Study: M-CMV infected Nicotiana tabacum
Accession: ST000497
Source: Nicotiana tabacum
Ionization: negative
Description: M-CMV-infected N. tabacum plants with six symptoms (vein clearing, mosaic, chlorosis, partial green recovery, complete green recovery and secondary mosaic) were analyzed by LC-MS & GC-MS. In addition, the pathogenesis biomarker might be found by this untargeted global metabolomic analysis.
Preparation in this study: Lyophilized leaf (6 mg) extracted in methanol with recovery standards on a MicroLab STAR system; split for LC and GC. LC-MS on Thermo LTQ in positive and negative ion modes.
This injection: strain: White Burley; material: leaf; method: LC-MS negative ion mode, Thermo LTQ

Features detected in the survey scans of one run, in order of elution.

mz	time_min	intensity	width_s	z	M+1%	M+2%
206.3	4.17	9.3e2	15	-	-	-
704.2	4.17	7.5e2	7	-	-	-
446.9	4.17	6.4e2	2	-	-	-
96.2	4.18	9.0e2	3	-	-	-
381.1	4.18	7.1e2	12	-	-	-
489.3	4.19	3.1e3	2	-	-	-
541.3	4.19	1.8e3	2	-	-	-
838.1	4.19	1.2e3	2	-	-	-
529.1	4.19	9.4e2	5	-	-	-
86.1	4.19	7.2e2	3	-	-	-
275.3	4.20	4.7e3	2	1	20	-
336.1	4.20	3.5e3	2	-	-	-
323.3	4.20	2.6e3	2	1	29	-
731.3	4.20	1.1e3	3	-	-	-
433.2	4.20	1.1e3	5	-	-	-
643.5	4.20	1.0e3	2	-	-	-
644.6	4.20	9.3e2	3	-	-	-
361.2	4.20	7.9e2	9	-	-	-
726.4	4.20	6.5e2	3	-	-	-
633.3	4.20	6.4e2	4	-	-	-
203.2	4.21	1.5e3	3	-	-	-
578.4	4.21	1.1e3	6	-	-	-
985.1	4.21	9.4e2	2	-	-	-
665.4	4.21	8.6e2	3	1	64	-
427.4	4.21	8.4e2	2	-	-	-
376.1	4.21	6.4e2	7	-	-	-
664.3	4.21	6.4e2	8	-	-	-
321.2	4.22	4.7e3	2	1	22	-
846.2	4.22	1.8e3	29	-	-	-
607.2	4.22	6.8e2	3	-	-	-
437.2	4.22	6.6e2	6	-	-	-
224.3	4.23	1.1e3	4	-	-	-
534.3	4.23	9.0e2	8	-	-	-
627.4	4.23	6.6e2	10	1	62	-
425.3	4.24	1.7e3	3	1	36	-
801.4	4.24	1.2e3	2	-	-	-
417.1	4.24	1.1e3	2	-	-	-
746.3	4.24	6.7e2	6	-	-	-
176.1	4.24	6.7e2	37	-	-	-
498.5	4.24	6.1e2	3	-	-	-
